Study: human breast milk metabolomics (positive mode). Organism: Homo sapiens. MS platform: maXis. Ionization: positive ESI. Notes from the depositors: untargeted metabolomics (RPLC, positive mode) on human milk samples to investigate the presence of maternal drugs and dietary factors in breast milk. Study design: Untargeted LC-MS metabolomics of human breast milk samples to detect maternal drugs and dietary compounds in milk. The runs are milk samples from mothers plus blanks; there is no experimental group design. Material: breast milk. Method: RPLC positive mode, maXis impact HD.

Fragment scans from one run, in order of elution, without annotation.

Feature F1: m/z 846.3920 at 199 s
136.0768:999 183.1503:991 358.1972:676 110.0710:538 211.1460:493 263.1502:372 310.1746:345 217.0804:327 451.2545:315 130.0838:266 261.1461:248 147.1132:244 383.7189:244 555.7625:244

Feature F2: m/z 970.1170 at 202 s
133.0600:999 183.1491:686 326.1715:575 540.2664:422 312.1557:397 213.0867:388 231.0972:352 303.1111:332 310.1773:314 613.2906:310 211.1442:294 243.1335:278 264.1008:260 344.1828:259

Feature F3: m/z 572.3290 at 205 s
183.1497:999 211.1444:384 110.0727:325 169.1318:239 448.2318:234 282.1791:222 308.1891:176 379.2271:159 252.1070:152 421.2457:137 399.7328:132 224.1130:131 234.1018:127 367.2091:125

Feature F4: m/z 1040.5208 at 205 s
1040.5262:999 864.1317:330 133.0603:314 157.1093:309 784.0826:282 881.8870:253 138.0597:249 794.0910:249 793.4355:245 211.1434:238 826.7924:224 793.7642:213 227.1029:201 314.1334:184

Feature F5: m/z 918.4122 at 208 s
242.1478:999 625.2620:735 566.2001:720 401.1606:705 183.1465:683 392.1658:676 341.1935:654 427.2112:646 133.0572:639 136.0760:624 211.1391:602 416.2097:580 673.3241:580 212.0985:573

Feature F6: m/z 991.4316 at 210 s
201.1236:999 357.1750:966 229.1169:499 246.1467:413 101.0725:333 136.0782:266 520.2415:235 264.1345:217 439.2674:217 310.1830:213 247.1076:176 414.2491:176 285.1208:158 453.2378:155

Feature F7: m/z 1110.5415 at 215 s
286.1761:999 183.1494:310 211.1449:263 287.1797:202 1039.7577:67 189.1217:66 240.1361:64 191.1171:58 86.0983:56 212.1443:56 348.1532:54 219.1141:49 676.3351:46 1065.1617:46

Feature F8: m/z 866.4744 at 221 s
261.1219:999 415.2547:697 448.2322:529 233.1294:477 136.0746:454 426.2323:440 197.1261:413 589.2990:413 461.2415:402 862.4700:381 729.3992:345 530.2974:338 360.1919:325 110.0723:316

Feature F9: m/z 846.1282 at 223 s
183.1480:999 228.1328:904 804.4324:901 282.1794:837 205.1187:820 252.1094:754 101.0736:704 197.1288:699 729.4007:666 697.3571:611 230.1138:602 519.2634:602 136.0724:597 298.1757:587

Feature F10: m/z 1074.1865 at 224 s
286.1764:999 211.1439:203 183.1497:185 287.1799:133 189.1235:74 385.2465:51 244.0920:47

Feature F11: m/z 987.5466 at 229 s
242.1488:999 214.1557:948 405.2120:685 136.0744:546 415.2549:437 987.5436:434 862.4764:372 197.1276:367 584.3103:286 426.2339:279 298.1749:275 729.3996:269 784.9456:249 183.1474:247

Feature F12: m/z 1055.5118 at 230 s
229.1557:999 230.1581:382 286.1754:266 858.4319:222 204.0876:206 133.0617:180 415.7598:164 766.9643:162 902.0600:158 233.1276:155 768.6829:155 129.1017:153 236.1265:153 980.9458:153
